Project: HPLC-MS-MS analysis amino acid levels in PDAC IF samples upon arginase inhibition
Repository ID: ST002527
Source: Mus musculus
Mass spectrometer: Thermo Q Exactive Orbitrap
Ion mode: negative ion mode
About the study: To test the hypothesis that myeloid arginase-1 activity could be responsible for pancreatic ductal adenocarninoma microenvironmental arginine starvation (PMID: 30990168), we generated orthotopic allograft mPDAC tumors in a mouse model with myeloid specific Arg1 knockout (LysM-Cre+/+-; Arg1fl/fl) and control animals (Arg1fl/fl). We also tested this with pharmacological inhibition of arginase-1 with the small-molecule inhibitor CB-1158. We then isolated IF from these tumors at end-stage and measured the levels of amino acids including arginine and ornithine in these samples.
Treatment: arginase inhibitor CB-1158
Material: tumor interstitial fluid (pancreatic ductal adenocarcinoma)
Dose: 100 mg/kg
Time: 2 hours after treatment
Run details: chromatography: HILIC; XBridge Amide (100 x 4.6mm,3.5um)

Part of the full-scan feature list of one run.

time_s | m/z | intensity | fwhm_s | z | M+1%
315 | 254.9680 | 1.3e5 | 10 | - | -
315 | 156.0015 | 1.2e5 | 12 | - | -
315 | 383.0028 | 9.9e4 | 12 | - | -
315 | 114.9341 | 9.4e4 | 7 | - | -
315 | 210.9317 | 9.0e4 | 6 | - | -
315 | 96.9221 | 7.8e4 | 7 | - | -
315 | 141.0115 | 7.5e4 | 54 | - | -
315 | 156.9847 | 6.9e4 | 20 | - | -
315 | 230.9234 | 6.8e4 | 9 | - | -
315 | 166.8606 | 6.4e4 | 10 | - | -
315 | 141.0125 | 6.3e4 | 22 | - | -
315 | 138.0197 | 5.7e4 | 26 | - | -
315 | 191.1078 | 5.4e4 | 57 | - | -
315 | 328.9008 | 5.2e4 | 7 | - | -
315 | 312.9267 | 4.5e4 | 7 | - | -
315 | 214.9498 | 4.1e4 | 7 | - | -
317 | 173.0093 | 8.5e5 | 12 | 1 | 6
317 | 85.0299 | 4.1e5 | 13 | - | -
317 | 267.1965 | 3.3e5 | 7 | - | -
317 | 115.0038 | 2.8e5 | 13 | - | -
317 | 289.0565 | 2.3e5 | 29 | - | -
317 | 151.0402 | 2.2e5 | 7 | - | -
317 | 117.9288 | 2.1e5 | 9 | - | -
317 | 391.9780 | 1.6e5 | 6 | - | -
317 | 114.9363 | 1.4e5 | 32 | - | -
317 | 311.1689 | 1.1e5 | 16 | - | -
317 | 394.2818 | 1.1e5 | 10 | - | -
317 | 263.0409 | 1.0e5 | 7 | - | -
317 | 325.1846 | 8.9e4 | 17 | - | -
317 | 299.2594 | 7.7e4 | 9 | - | -
317 | 118.9270 | 4.5e4 | 9 | - | -
318 | 255.0878 | 7.4e5 | 4 | - | -
318 | 165.0194 | 7.4e5 | 9 | 1 | 6
318 | 447.1348 | 6.3e5 | 6 | - | -
318 | 275.1420 | 4.7e5 | 6 | - | -
318 | 181.0508 | 3.4e5 | 7 | - | -
318 | 177.0406 | 2.9e5 | 6 | - | -
318 | 267.0905 | 2.8e5 | 7 | - | -
318 | 205.1599 | 2.1e5 | 52 | 1 | 20
318 | 313.2385 | 2.1e5 | 7 | - | -
318 | 277.1577 | 2.0e5 | 6 | - | -
318 | 91.0555 | 1.9e5 | 4 | - | -
318 | 143.0716 | 1.9e5 | 6 | - | -
318 | 239.9975 | 1.8e5 | 6 | - | -
318 | 301.0518 | 1.5e5 | 9 | - | -
318 | 149.0244 | 1.4e5 | 7 | - | -
318 | 167.1079 | 1.3e5 | 7 | - | -
318 | 277.1390 | 1.1e5 | 4 | - | -
318 | 169.8777 | 1.1e5 | 55 | - | -
318 | 191.0563 | 1.1e5 | 10 | - | -
318 | 293.1759 | 1.1e5 | 7 | - | -
318 | 365.2470 | 6.9e4 | 20 | - | -
318 | 96.0092 | 6.3e4 | 29 | - | -
318 | 113.0609 | 4.1e4 | 55 | - | -
320 | 253.1446 | 8.6e5 | 7 | 1 | 14
320 | 333.1113 | 8.5e5 | 7 | 1 | 19
320 | 211.1341 | 6.5e5 | 7 | - | -
320 | 227.0328 | 4.7e5 | 7 | - | -
320 | 481.2809 | 3.8e5 | 6 | - | -
320 | 141.0922 | 3.2e5 | 9 | - | -
320 | 211.0588 | 3.0e5 | 7 | - | -
320 | 183.1027 | 2.8e5 | 7 | - | -
320 | 497.1673 | 2.5e5 | 6 | - | -
320 | 205.0354 | 2.1e5 | 9 | - | -
320 | 252.1605 | 2.0e5 | 6 | - | -
320 | 321.0832 | 1.9e5 | 6 | - | -
320 | 192.9458 | 1.7e5 | 4 | - | -
320 | 227.1655 | 1.7e5 | 9 | - | -
320 | 201.1499 | 1.5e5 | 6 | - | -
320 | 285.2071 | 1.4e5 | 6 | - | -
320 | 335.2231 | 1.4e5 | 7 | - | -
320 | 287.2229 | 1.3e5 | 6 | - | -
320 | 171.0777 | 1.3e5 | 9 | - | -
320 | 315.2544 | 1.2e5 | 7 | - | -
320 | 483.1766 | 1.1e5 | 6 | - | -
320 | 174.0561 | 1.1e5 | 10 | - | -
320 | 199.1340 | 1.1e5 | 10 | - | -
320 | 227.1291 | 9.8e4 | 6 | - | -
320 | 496.2742 | 9.5e4 | 6 | - | -
320 | 251.1290 | 9.0e4 | 6 | - | -
320 | 281.1760 | 8.8e4 | 6 | - | -
320 | 337.2385 | 8.5e4 | 8 | - | -
320 | 155.1079 | 7.7e4 | 7 | - | -
320 | 109.0407 | 7.6e4 | 55 | - | -
320 | 202.9885 | 7.5e4 | 11 | - | -
320 | 341.2703 | 7.3e4 | 6 | - | -
320 | 207.1026 | 7.0e4 | 6 | - | -
320 | 325.2386 | 5.7e4 | 7 | - | -
320 | 155.0715 | 5.6e4 | 13 | - | -
320 | 327.2178 | 5.0e4 | 6 | - | -
320 | 379.2503 | 5.0e4 | 6 | - | -
320 | 145.0144 | 4.2e4 | 55 | - | -
321 | 333.2075 | 3.9e5 | 6 | 1 | 26
321 | 209.0820 | 3.3e5 | 7 | - | -
321 | 101.0607 | 3.3e5 | 9 | - | -
321 | 164.0354 | 3.1e5 | 6 | - | -
321 | 389.1919 | 3.0e5 | 7 | - | -
321 | 226.1450 | 2.7e5 | 7 | - | -
321 | 114.0197 | 2.6e5 | 10 | - | -
321 | 173.1184 | 2.6e5 | 8 | - | -
321 | 156.0456 | 2.2e5 | 7 | - | -
321 | 353.2338 | 1.7e5 | 7 | - | -
321 | 228.1605 | 1.6e5 | 6 | - | -
321 | 250.1660 | 1.4e5 | 6 | - | -
321 | 283.1915 | 1.4e5 | 6 | - | -
321 | 414.2139 | 1.2e5 | 6 | - | -
321 | 193.1081 | 1.1e5 | 4 | - | -
321 | 255.1602 | 1.1e5 | 8 | - | -
321 | 201.1132 | 1.0e5 | 7 | - | -
321 | 329.2338 | 9.8e4 | 7 | - | -
321 | 209.1182 | 9.6e4 | 9 | - | -
321 | 95.0251 | 9.5e4 | 45 | - | -
321 | 363.2545 | 8.4e4 | 6 | - | -
321 | 339.2544 | 8.3e4 | 6 | - | -
321 | 250.1449 | 8.0e4 | 7 | - | -
321 | 197.1185 | 6.3e4 | 7 | - | -
321 | 207.0663 | 5.9e4 | 6 | - | -
321 | 239.1291 | 5.6e4 | 10 | - | -
321 | 126.0561 | 4.6e4 | 17 | - | -
321 | 315.2178 | 4.3e4 | 6 | - | -
321 | 186.0774 | 3.0e4 | 45 | - | -
323 | 355.2242 | 3.4e5 | 7 | 1 | 19
323 | 487.2371 | 1.8e5 | 7 | - | -
323 | 458.3491 | 9.4e4 | 6 | - | -
323 | 135.0054 | 7.3e4 | 9 | - | -
323 | 162.0561 | 7.1e4 | 7 | - | -
323 | 178.0511 | 6.4e4 | 6 | - | -
323 | 127.0766 | 6.1e4 | 13 | - | -
323 | 349.2388 | 5.7e4 | 8 | - | -
323 | 331.1919 | 5.6e4 | 8 | - | -
324 | 115.0765 | 6.5e5 | 14 | 1 | 7
324 | 171.1028 | 5.5e5 | 14 | 1 | 11
324 | 498.2896 | 1.7e5 | 13 | - | -
324 | 135.9875 | 7.9e4 | 9 | - | -
324 | 154.0371 | 6.3e4 | 6 | - | -
324 | 160.9354 | 6.1e4 | 26 | - | -
324 | 80.9655 | 5.2e4 | 6 | - | -
324 | 153.0194 | 4.7e4 | 10 | - | -
325 | 79.9576 | 2.3e5 | 9 | - | -
325 | 225.1609 | 2.2e5 | 9 | - | -
325 | 136.0117 | 1.2e5 | 10 | - | -
325 | 327.0394 | 8.5e4 | 10 | - | -
325 | 181.0620 | 7.2e4 | 10 | - | -
325 | 222.1137 | 6.5e4 | 10 | - | -
325 | 268.1665 | 5.2e4 | 9 | - | -
325 | 214.1451 | 3.7e4 | 7 | - | -
325 | 321.1381 | 3.6e4 | 12 | - | -
325 | 261.1522 | 3.1e4 | 6 | - | -
327 | 361.1804 | 3.3e5 | 9 | - | -
327 | 121.0409 | 2.5e5 | 10 | - | -
327 | 271.1664 | 7.9e4 | 7 | - | -
327 | 147.0123 | 7.2e4 | 10 | - | -
327 | 141.0109 | 4.1e4 | 11 | - | -
328 | 474.2646 | 1.0e5 | 14 | - | -
328 | 288.1564 | 6.5e4 | 9 | - | -
328 | 115.0350 | 5.8e4 | 16 | - | -
328 | 237.0981 | 4.3e4 | 7 | - | -
328 | 232.9894 | 3.9e4 | 7 | - | -
328 | 96.9697 | 2.9e4 | 14 | - | -
328 | 228.2051 | 2.4e4 | 37 | - | -
330 | 359.1902 | 4.5e5 | 13 | 1 | 22
330 | 341.2086 | 2.8e5 | 9 | 1 | 20
330 | 91.0303 | 2.8e5 | 85 | - | -
330 | 257.1759 | 1.3e5 | 26 | - | -
330 | 267.0276 | 1.1e5 | 10 | - | -
330 | 240.1009 | 7.3e4 | 12 | - | -
330 | 391.9781 | 6.3e4 | 22 | - | -
330 | 204.1242 | 5.9e4 | 12 | - | -
330 | 269.0248 | 3.6e4 | 9 | - | -
330 | 266.1608 | 3.6e4 | 7 | - | -
330 | 220.0952 | 3.1e4 | 6 | - | -
330 | 293.1524 | 3.0e4 | 6 | - | -
330 | 171.8744 | 3.0e4 | 22 | - | -
330 | 430.3185 | 2.9e4 | 6 | - | -
330 | 66.0115 | 2.4e4 | 28 | - | -
330 | 299.0063 | 2.3e4 | 13 | - | -
331 | 254.9817 | 6.5e5 | 13 | 1 | 7
331 | 108.9020 | 1.2e5 | 20 | - | -
331 | 115.0357 | 8.5e4 | 10 | - | -
331 | 183.0665 | 8.1e4 | 13 | - | -
331 | 272.0386 | 5.2e4 | 12 | - | -
331 | 60.0198 | 4.3e4 | 16 | - | -
331 | 169.8342 | 3.0e4 | 15 | - | -
331 | 172.0617 | 3.0e4 | 17 | - | -
331 | 117.0557 | 2.4e4 | 10 | - | -
333 | 208.9348 | 2.2e5 | 17 | - | -
333 | 213.0172 | 1.3e5 | 15 | - | -
333 | 110.8990 | 8.2e4 | 17 | - | -
333 | 172.9989 | 4.8e4 | 10 | - | -
333 | 194.9060 | 4.2e4 | 16 | - | -
333 | 123.0565 | 2.9e4 | 45 | - | -
334 | 87.0454 | 5.6e4 | 26 | - | -
334 | 307.0681 | 5.5e4 | 16 | - | -
334 | 245.1182 | 4.1e4 | 10 | - | -
334 | 159.9394 | 4.1e4 | 33 | - | -
334 | 125.0302 | 3.1e4 | 7 | - | -
334 | 286.9118 | 2.9e4 | 12 | - | -
334 | 146.9856 | 2.0e4 | 6 | - | -
334 | 173.0458 | 1.9e4 | 6 | - | -
335 | 197.0432 | 1.6e5 | 13 | - | -
